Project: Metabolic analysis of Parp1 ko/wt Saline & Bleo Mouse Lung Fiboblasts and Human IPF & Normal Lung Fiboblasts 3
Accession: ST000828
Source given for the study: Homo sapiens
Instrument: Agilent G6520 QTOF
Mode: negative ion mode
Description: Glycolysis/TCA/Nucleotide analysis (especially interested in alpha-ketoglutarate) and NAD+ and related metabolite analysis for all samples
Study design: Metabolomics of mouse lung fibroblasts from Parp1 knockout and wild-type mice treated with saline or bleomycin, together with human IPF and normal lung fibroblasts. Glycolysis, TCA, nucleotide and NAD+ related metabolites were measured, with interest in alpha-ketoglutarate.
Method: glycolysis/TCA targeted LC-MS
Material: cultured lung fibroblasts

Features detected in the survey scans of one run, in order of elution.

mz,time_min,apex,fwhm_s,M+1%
134.939,20.51,8.4e2,17,-
236.861,20.52,1.1e3,23,-
227.200,20.52,7.9e2,14,-
286.837,20.54,7.2e2,9,-
248.880,20.56,1.4e3,25,-
487.286,20.57,7.6e2,13,44
984.014,20.59,1.0e3,9,-
596.011,20.59,7.2e2,10,-
270.934,20.62,1.5e3,13,-
156.943,20.64,8.7e2,32,-
306.849,20.66,9.6e2,48,-
246.889,20.69,2.0e3,90,-
236.860,20.71,1.3e3,72,-
442.016,20.71,1.1e3,17,-
230.852,20.71,8.2e2,27,-
176.045,20.76,9.6e2,14,-
230.913,20.79,1.6e3,70,-
114.925,20.82,1.2e3,92,-
959.990,20.84,1.6e3,14,-
284.845,20.84,1.1e3,92,-
236.861,20.84,1.1e3,8,-
344.805,20.84,8.7e2,13,-
270.932,20.86,1.6e3,33,-
270.872,20.87,1.4e3,7,-
191.020,20.87,8.2e2,11,-
256.236,20.94,1.3e3,35,-
230.850,20.94,7.3e2,21,-
248.878,20.96,1.3e3,25,-
330.904,20.97,8.8e2,15,-
766.104,20.99,8.4e2,21,-
304.780,21.01,8.7e2,26,-
220.884,21.01,7.4e2,17,-
170.909,21.04,1.0e3,33,-
959.978,21.06,8.8e2,6,-
284.269,21.06,8.1e2,11,-
294.819,21.06,7.6e2,37,-
382.548,21.07,1.6e3,18,-
270.873,21.11,1.2e3,13,-
286.909,21.12,2.0e3,31,-
174.957,21.12,1.7e3,6,-
344.806,21.12,9.1e2,33,-
214.932,21.12,7.2e2,11,-
150.944,21.17,7.5e2,43,-
426.020,21.19,1.4e3,17,-
173.006,21.22,3.0e3,10,-
233.922,21.22,1.0e3,23,-
134.939,21.22,8.5e2,14,-
706.987,21.26,1.2e3,8,-
959.988,21.27,2.0e3,8,-
785.978,21.29,1.1e3,18,-
206.868,21.29,9.8e2,52,-
190.896,21.34,8.9e2,64,-
330.903,21.36,8.7e2,14,-
959.978,21.37,8.4e2,8,-
1031.014,21.39,1.4e3,410,-
288.906,21.41,9.9e2,44,-
292.895,21.41,7.6e2,17,-
220.885,21.41,7.3e2,33,-
306.852,21.44,9.3e2,55,-
241.218,21.44,8.7e2,43,-
984.006,21.46,1.1e3,18,-
270.874,21.47,9.8e2,12,-
170.908,21.49,1.1e3,16,-
210.921,21.51,2.3e3,11,-
959.995,21.51,1.8e3,9,-
284.844,21.51,1.2e3,57,-
285.098,21.51,1.2e3,7,-
152.939,21.54,1.0e3,31,-
116.970,21.54,9.8e2,8,-
234.921,21.56,9.6e2,49,-
173.004,21.57,3.4e3,12,-
299.001,21.59,7.9e2,9,-
115.076,21.59,7.6e2,34,-
339.022,21.59,7.3e2,13,-
270.931,21.61,1.8e3,23,-
306.855,21.61,8.8e2,13,-
194.944,21.61,7.9e2,26,-
274.050,21.64,8.1e2,65,-
286.838,21.64,7.5e2,6,-
249.036,21.66,2.5e3,138,-
156.945,21.69,7.4e2,19,-
304.779,21.69,7.3e2,25,-
535.082,21.71,2.1e3,14,23
116.969,21.72,1.2e3,24,-
554.059,21.74,9.9e2,18,40
1062.017,21.76,3.0e3,74,26
785.974,21.76,2.7e3,7,-
706.993,21.76,2.1e3,47,19
261.057,21.76,1.9e3,81,-
605.997,21.76,1.9e3,56,-
305.022,21.76,1.4e3,9,-
387.023,21.76,1.0e3,11,-
935.965,21.76,9.7e2,8,-
284.267,21.76,9.7e2,74,-
193.052,21.76,9.2e2,37,-
299.005,21.76,9.0e2,36,-
1005.969,21.76,8.5e2,20,-
281.247,21.76,8.4e2,101,-
940.001,21.76,7.4e2,23,-
288.908,21.77,1.6e3,110,-
